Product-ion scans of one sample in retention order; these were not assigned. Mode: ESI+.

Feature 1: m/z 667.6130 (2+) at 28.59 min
83.0854; 61,
100.1121; 407,
101.1154; 141,
105.0698; 852,
117.0697; 129,
117.1385; 100,
118.1425; 41,
122.0962; 83,
131.0856; 157,
145.1011; 52,
355.2988; 76,
365.3589; 50,
366.3670; 56,
367.3728; 68,
368.3799; 51,
381.3838; 119,
382.3864; 267,
383.3927; 290,
384.3262; 401,
384.4020; 318,
385.4044; 190,
386.3413; 999,
401.3510; 67,
403.3673; 40,
649.6512; 455

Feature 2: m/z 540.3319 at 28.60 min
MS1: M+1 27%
50.9847; 584,
55.9239; 676,
66.9933; 725,
81.0016; 690,
101.0597; 999,
121.0961; 694,
142.0898; 746,
144.0249; 972,
161.1009; 854,
215.0993; 840,
378.2577; 858,
395.1958; 853,
413.8639; 899

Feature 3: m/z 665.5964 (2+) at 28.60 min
83.0855; 47,
100.1120; 962,
117.1385; 196,
364.3566; 236,
366.3723; 245,
381.3833; 971,
383.3988; 999,
384.3245; 40,
647.6444; 690

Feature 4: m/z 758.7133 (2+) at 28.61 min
58.0653; 101,
74.0964; 999,
105.0698; 259,
117.0698; 45,
122.0964; 48,
131.0855; 83,
355.2980; 73,
384.3258; 433,
386.3395; 95,
401.3528; 232,
403.3677; 57,
414.3725; 318,
431.3984; 85

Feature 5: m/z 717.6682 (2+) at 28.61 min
81.0696; 57,
95.0853; 53,
97.1013; 44,
105.0698; 999,
106.0731; 49,
117.0697; 189,
120.0805; 59,
122.0963; 254,
131.0854; 309,
145.1012; 97,
157.1011; 48,
171.1179; 50,
173.1321; 48,
258.1855; 53,
353.2849; 58,
355.3002; 153,
358.3096; 78,
359.3118; 52,
365.2834; 50,
367.2969; 62,
372.3250; 248,
382.3094; 263,
384.3254; 918,
385.3282; 221,
386.3407; 181,
387.3436; 291,
399.3364; 211,
400.3203; 171,
401.3517; 358,
402.3565; 70,
404.3705; 60,
417.3471; 311,
663.5781; 85,
668.6110; 41,
681.5930; 72

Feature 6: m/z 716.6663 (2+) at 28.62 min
60.0809; 49,
105.0698; 643,
117.0697; 105,
122.0964; 117,
131.0853; 159,
145.1010; 56,
355.2989; 112,
358.3103; 228,
375.3370; 70,
384.3258; 773,
386.3409; 999,
387.3452; 79,
388.3480; 54,
401.3522; 307,
403.3666; 219,
667.6107; 80

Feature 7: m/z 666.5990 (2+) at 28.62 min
83.0854; 41,
100.1119; 999,
101.1153; 148,
117.1384; 223,
364.3562; 134,
365.3598; 133,
366.3736; 127,
367.3754; 174,
381.3832; 449,
382.3864; 686,
383.3990; 460,
384.4018; 607,
648.6474; 748

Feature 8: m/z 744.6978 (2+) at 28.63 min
59.0605; 106,
60.0557; 82,
60.0809; 175,
105.0698; 494,
117.0698; 76,
122.0960; 70,
131.0854; 118,
145.1010; 47,
355.2968; 104,
384.3253; 722,
386.3410; 999,
401.3517; 384,
403.3679; 299,
667.6098; 81

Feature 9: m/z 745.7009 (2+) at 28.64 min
60.0557; 50,
60.0809; 96,
105.0698; 326,
117.0697; 106,
122.0965; 68,
131.0854; 133,
145.1010; 55,
355.2991; 121,
367.2987; 57,
384.3256; 999,
385.3290; 245,
386.3411; 252,
387.3450; 369,
401.3527; 572,
402.3536; 127,
403.3683; 103,
404.3711; 88,
665.5990; 161,
668.6144; 54

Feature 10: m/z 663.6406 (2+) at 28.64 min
57.0701; 77,
100.1120; 339,
117.1385; 67,
327.0783; 61,
364.3577; 178,
381.3836; 677,
383.1414; 197,
439.2031; 499,
495.2650; 999,
551.3271; 307,
607.3832; 89,
645.6291; 251

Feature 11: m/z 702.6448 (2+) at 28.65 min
105.0698; 374,
106.0731; 68,
117.0697; 192,
118.0726; 49,
122.0962; 47,
131.0854; 279,
132.0889; 66,
145.1010; 72,
355.2989; 121,
356.3029; 148,
358.3094; 92,
368.3043; 63,
384.3254; 743,
385.3288; 999,
401.3516; 276,
402.3556; 393,
666.6004; 100

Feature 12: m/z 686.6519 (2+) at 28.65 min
105.0698; 928,
106.0730; 203,
117.0697; 115,
122.0963; 98,
131.0854; 178,
145.1008; 67,
355.2995; 63,
356.3016; 81,
384.3256; 399,
385.3290; 561,
386.3412; 918,
387.3445; 999,
401.3521; 114,
402.3545; 171,
403.3668; 101,
404.3712; 150

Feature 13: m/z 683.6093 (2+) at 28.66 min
100.1120; 556,
101.1153; 151,
105.0698; 345,
117.0698; 183,
117.1383; 114,
122.0965; 50,
131.0854; 237,
145.1008; 85,
187.1478; 42,
355.2993; 185,
364.3565; 73,
365.3598; 143,
366.3637; 90,
367.3002; 68,
381.3839; 354,
382.3867; 773,
383.3899; 601,
384.3257; 999,
386.3388; 41,
401.3528; 328,
647.6359; 791

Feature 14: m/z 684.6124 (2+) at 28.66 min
91.9977; 64,
95.0857; 90,
100.1119; 337,
101.1153; 80,
105.0698; 509,
106.0733; 96,
117.0697; 248,
117.1383; 46,
118.0499; 59,
118.0733; 52,
122.0963; 83,
131.0853; 319,
132.0890; 124,
145.1012; 143,
159.1161; 56,
173.1321; 48,
187.1480; 71,
355.2980; 127,
356.3001; 143,
365.3590; 84,
366.3635; 85,
367.2974; 58,
367.3682; 62,
368.3079; 48,
381.3836; 108,
382.3869; 401,
383.3900; 378,
384.3254; 880,
384.3900; 214,
385.3292; 999,
386.3417; 197,
387.3431; 50,
401.3531; 226,
402.3564; 366,
646.6259; 53,
648.6387; 532

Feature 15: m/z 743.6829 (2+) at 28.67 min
58.0653; 611,
59.0605; 999,
71.6425; 93,
73.2909; 74,
75.1003; 73,
75.8185; 87,
85.5680; 86,
105.0698; 276,
134.1677; 98,
143.6183; 85,
162.2709; 88,
237.3568; 87,
384.3255; 332,
385.3277; 252,
386.3429; 222,
387.3434; 354,
401.3531; 119

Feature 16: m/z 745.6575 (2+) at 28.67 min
60.0558; 43,
60.0809; 105,
105.0698; 406,
106.0732; 58,
117.0698; 150,
122.0960; 83,
131.0853; 124,
145.1013; 45,
159.1167; 44,
215.1792; 43,
355.2988; 131,
356.3018; 41,
384.3256; 999,
385.3291; 252,
386.3400; 370,
387.3444; 354,
401.3529; 509,
402.3560; 132,
403.3656; 55,
404.3714; 130,
665.5956; 199,
668.6113; 54

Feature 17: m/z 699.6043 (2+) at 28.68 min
69.0698; 57,
81.0698; 55,
83.0855; 85,
95.0855; 56,
105.0004; 83,
105.0698; 880,
109.1017; 40,
113.0951; 40,
117.0700; 234,
120.0807; 59,
122.0960; 213,
131.0853; 241,
143.0860; 86,
145.1007; 109,
157.1006; 63,
171.1167; 78,
173.1331; 41,
187.1486; 80,
201.1635; 68,
213.1633; 40,
321.8330; 44,
355.2979; 198,
365.2850; 63,
367.2990; 41,
382.3098; 375,
384.3253; 999,
399.3361; 348,
400.3177; 114,
400.3638; 234,
401.3521; 409,
417.3413; 183,
435.3810; 44,
663.5813; 121,
681.5887; 71

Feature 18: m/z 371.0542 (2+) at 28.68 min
57.0701; 54,
71.0856; 62,
101.0596; 127,
111.0439; 170,
116.9679; 432,
129.0545; 292,
147.0648; 113,
195.0360; 999,
268.9489; 90,
310.9977; 49,
325.3286; 45,
329.0084; 63

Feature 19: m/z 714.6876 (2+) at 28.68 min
58.0653; 44,
105.0698; 743,
106.0733; 66,
117.0699; 61,
122.0961; 90,
131.0857; 104,
145.1009; 46,
358.3076; 46,
384.3263; 251,
385.3297; 217,
386.3416; 999,
387.3458; 51,
401.3523; 67,
402.3553; 68,
403.3672; 151,
414.3724; 303,
415.3773; 339,
432.4019; 43

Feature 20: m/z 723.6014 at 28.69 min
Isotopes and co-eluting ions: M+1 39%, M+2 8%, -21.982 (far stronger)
59.0494; 27,
59.0605; 30,
91.9912; 30,
95.0198; 14,
483.4055; 24,
495.2677; 21,
723.6003; 999

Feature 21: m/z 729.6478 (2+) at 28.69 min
83.0854; 40,
91.9980; 65,
95.0853; 51,
105.0698; 526,
117.0696; 205,
122.0964; 70,
131.0856; 375,
145.1016; 122,
173.1322; 53,
187.1478; 59,
355.2979; 167,
367.2993; 74,
383.3293; 90,
384.3257; 999,
385.3296; 147,
386.3410; 459,
387.3447; 75,
401.3518; 468,
402.3560; 82,
403.3683; 78,
412.3567; 752,
429.3839; 328,
693.6268; 64

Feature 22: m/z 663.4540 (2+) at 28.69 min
57.0700; 61,
100.1121; 319,
117.1389; 70,
364.3569; 129,
381.3836; 526,
383.1400; 207,
439.2023; 524,
495.2658; 999,
551.3281; 405,
607.3887; 117,
645.6266; 193

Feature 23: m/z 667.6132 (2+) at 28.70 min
83.0856; 42,
95.0855; 48,
100.1120; 516,
101.1155; 155,
105.0698; 887,
117.0698; 135,
117.1386; 89,
122.0964; 92,
131.0855; 212,
145.1013; 66,
355.2993; 91,
365.3602; 87,
366.3680; 106,
367.3739; 91,
381.3834; 157,
382.3869; 282,
383.3928; 284,
384.3260; 507,
384.4014; 304,
385.4053; 189,
386.3412; 999,
401.3512; 55,
403.3671; 69,
649.6494; 390

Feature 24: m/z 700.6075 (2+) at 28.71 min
55.0180; 88,
55.8366; 67,
55.8805; 82,
56.1694; 68,
56.3915; 66,
79.3413; 78,
98.1025; 94,
104.3337; 88,
105.0007; 86,
105.0698; 999,
106.0726; 115,
117.0695; 187,
122.0962; 190,
131.0856; 265,
143.0159; 167,
145.1003; 204,
155.8024; 86,
184.1175; 91,
325.0822; 91,
355.2988; 145,
358.3095; 123,
383.3133; 298,
384.3250; 762,
385.3287; 718,
386.3408; 762,
399.3357; 151,
400.3293; 117,
400.3502; 136,
401.3542; 311,
402.3542; 214,
417.3463; 121,
418.3447; 148,
422.4595; 113

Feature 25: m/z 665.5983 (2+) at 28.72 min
83.0855; 54,
100.1120; 988,
117.1386; 202,
364.3569; 244,
366.3726; 242,
381.3835; 999,
383.3991; 955,
384.3246; 41,
647.6439; 582

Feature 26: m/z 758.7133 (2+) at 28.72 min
58.0653; 90,
74.0964; 999,
91.9921; 42,
105.0700; 248,
122.0963; 40,
131.0853; 73,
355.2997; 78,
384.3253; 470,
386.3408; 122,
401.3524; 297,
414.3728; 472,
431.3988; 93

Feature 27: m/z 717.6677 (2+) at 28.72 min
95.0855; 61,
105.0699; 947,
106.0733; 74,
117.0697; 175,
120.0808; 63,
122.0964; 180,
131.0853; 243,
143.0857; 55,
145.1011; 92,
185.1331; 44,
187.1485; 61,
355.2989; 173,
358.3100; 42,
359.3150; 63,
365.2830; 66,
372.3257; 291,
382.3105; 244,
384.3259; 999,
385.3302; 211,
386.3409; 232,
387.3446; 332,
399.3370; 192,
400.3208; 157,
401.3518; 370,
402.3557; 97,
403.3691; 50,
404.3717; 55,
417.3477; 348,
663.5767; 86,
668.6085; 43,
681.5881; 68

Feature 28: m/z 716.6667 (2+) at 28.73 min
59.0492; 59,
97.1013; 44,
105.0698; 554,
117.0699; 93,
122.0964; 67,
131.0853; 111,
355.2979; 76,
358.3098; 208,
372.3250; 56,
375.3369; 42,
384.3254; 695,
386.3410; 999,
387.3453; 48,
388.3504; 52,
401.3522; 329,
403.3672; 255,
667.6111; 79

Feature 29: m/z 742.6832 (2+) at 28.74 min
54.1180; 70,
58.0653; 999,
60.0557; 61,
69.2768; 51,
70.9674; 54,
72.4239; 63,
74.0964; 321,
76.4003; 59,
85.6923; 66,
91.9912; 120,
95.0844; 63,
105.0698; 493,
122.0961; 80,
128.8829; 65,
131.0849; 119,
143.6277; 86,
144.4922; 63,
145.1007; 80,
177.4060; 64,
289.3830; 66,
355.3001; 174,
384.3251; 794,
386.3409; 976,
401.3550; 336,
403.3679; 273,
464.0659; 93,
467.9191; 95,
484.0703; 80,
667.6143; 73

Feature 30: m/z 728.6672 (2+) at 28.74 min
77.4965; 41,
105.0699; 425,
117.0697; 137,
122.0962; 49,
131.0856; 188,
145.1008; 112,
148.2623; 41,
157.0997; 46,
159.1169; 45,
355.2987; 156,
359.8864; 48,
367.2958; 58,
382.3883; 73,
384.3253; 999,
386.3417; 411,
401.3513; 435,
647.6375; 64,
665.5916; 66

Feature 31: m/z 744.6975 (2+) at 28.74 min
59.0606; 126,
60.0558; 90,
60.0810; 152,
105.0698; 500,
117.0695; 76,
122.0963; 81,
131.0855; 119,
355.2990; 107,
382.3091; 52,
384.3252; 663,
386.3412; 999,
399.3372; 43,
401.3523; 353,
403.3676; 270,
667.6135; 100

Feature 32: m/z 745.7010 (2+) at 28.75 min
59.0605; 57,
60.0558; 54,
60.0808; 83,
95.0856; 46,
105.0699; 443,
106.0732; 73,
117.0699; 147,
122.0964; 54,
131.0856; 135,
145.1015; 87,
355.2997; 127,
367.2986; 40,
384.3258; 999,
385.3293; 302,
386.3416; 322,
387.3444; 387,
401.3527; 568,
402.3547; 149,
403.3669; 82,
404.3714; 122,
665.5972; 196,
668.6169; 63

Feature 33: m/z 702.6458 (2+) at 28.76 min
105.0697; 377,
106.0734; 57,
117.0697; 180,
122.0963; 56,
131.0854; 240,
132.0891; 54,
145.1010; 90,
201.1631; 50,
355.2990; 121,
356.3015; 129,
358.3099; 99,
368.3026; 52,
384.3255; 779,
385.3287; 999,
401.3524; 354,
402.3552; 461,
666.6018; 135

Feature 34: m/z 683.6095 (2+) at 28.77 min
100.1120; 473,
101.1155; 173,
105.0698; 303,
117.0696; 170,
117.1387; 97,
122.0962; 50,
131.0855; 232,
143.0848; 40,
145.1013; 68,
355.3006; 126,
364.3573; 78,
365.3605; 179,
366.3632; 112,
367.2981; 43,
381.3837; 367,
382.3865; 707,
383.3903; 461,
384.3256; 999,
386.3406; 52,
401.3518; 309,
647.6351; 744

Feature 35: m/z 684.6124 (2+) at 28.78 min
83.0856; 45,
100.1120; 197,
101.1153; 104,
105.0698; 490,
106.0732; 70,
117.0699; 240,
118.0732; 68,
122.0964; 45,
131.0855; 330,
132.0886; 78,
143.0852; 44,
145.1010; 102,
173.1318; 41,
187.1481; 44,
355.2990; 88,
356.3009; 112,
365.3600; 63,
366.3638; 47,
368.3027; 45,
381.3815; 73,
382.3870; 322,
383.3899; 327,
384.3253; 748,
384.3917; 127,
385.3293; 999,
386.3409; 151,
387.3422; 64,
401.3533; 245,
402.3554; 286,
646.6319; 51,
648.6387; 377

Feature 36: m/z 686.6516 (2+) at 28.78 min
105.0698; 859,
106.0732; 156,
117.0699; 145,
122.0964; 96,
131.0855; 163,
145.1011; 58,
355.2997; 75,
356.3011; 57,
384.3258; 369,
385.3289; 499,
386.3412; 789,
387.3444; 999,
401.3516; 108,
402.3549; 156,
403.3679; 100,
404.3709; 155

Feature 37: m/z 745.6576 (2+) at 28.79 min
59.0494; 45,
60.0557; 53,
60.0809; 96,
105.0698; 416,
106.0729; 43,
117.0696; 140,
122.0963; 74,
131.0854; 139,
145.1015; 59,
355.3007; 146,
356.3019; 44,
367.2991; 68,
384.3257; 999,
385.3289; 270,
386.3417; 374,
387.3447; 415,
401.3522; 645,
402.3566; 116,
403.3658; 68,
404.3713; 74,
665.5979; 180,
668.6151; 43

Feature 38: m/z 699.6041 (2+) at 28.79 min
57.0700; 58,
83.0855; 45,
105.0002; 89,
105.0698; 760,
117.0701; 166,
122.0962; 171,
131.0854; 217,
133.1008; 43,
143.0858; 60,
145.1015; 102,
171.1163; 45,
197.1332; 49,
199.1491; 54,
272.2004; 54,
354.7841; 41,
355.2992; 148,
365.2855; 47,
367.3019; 46,
368.6759; 42,
382.3098; 309,
384.3254; 999,
386.3411; 46,
399.3372; 238,
400.3181; 111,
400.3626; 226,
401.3524; 348,
417.3444; 154,
663.5849; 76,
681.5910; 87

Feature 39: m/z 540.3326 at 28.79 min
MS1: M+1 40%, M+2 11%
59.0493; 756,
88.9425; 501,
89.0599; 574,
101.0595; 999,
224.2329; 583,
364.6879; 585,
526.7952; 732

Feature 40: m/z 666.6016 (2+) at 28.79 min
83.0853; 61,
100.1119; 999,
101.1152; 170,
117.1384; 224,
364.3565; 117,
365.3594; 181,
366.3739; 106,
367.3766; 135,
381.3832; 489,
382.3864; 634,
383.3988; 508,
384.4020; 633,
648.6472; 755

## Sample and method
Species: Homo sapiens
Acquired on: Thermo Q Exactive Orbitrap
This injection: genotype: wild type; strain: A549; method: reversed phase C30, positive mode; time: 24 hours; material: lung cancer cells; sample source: A549 cell line
Dataset: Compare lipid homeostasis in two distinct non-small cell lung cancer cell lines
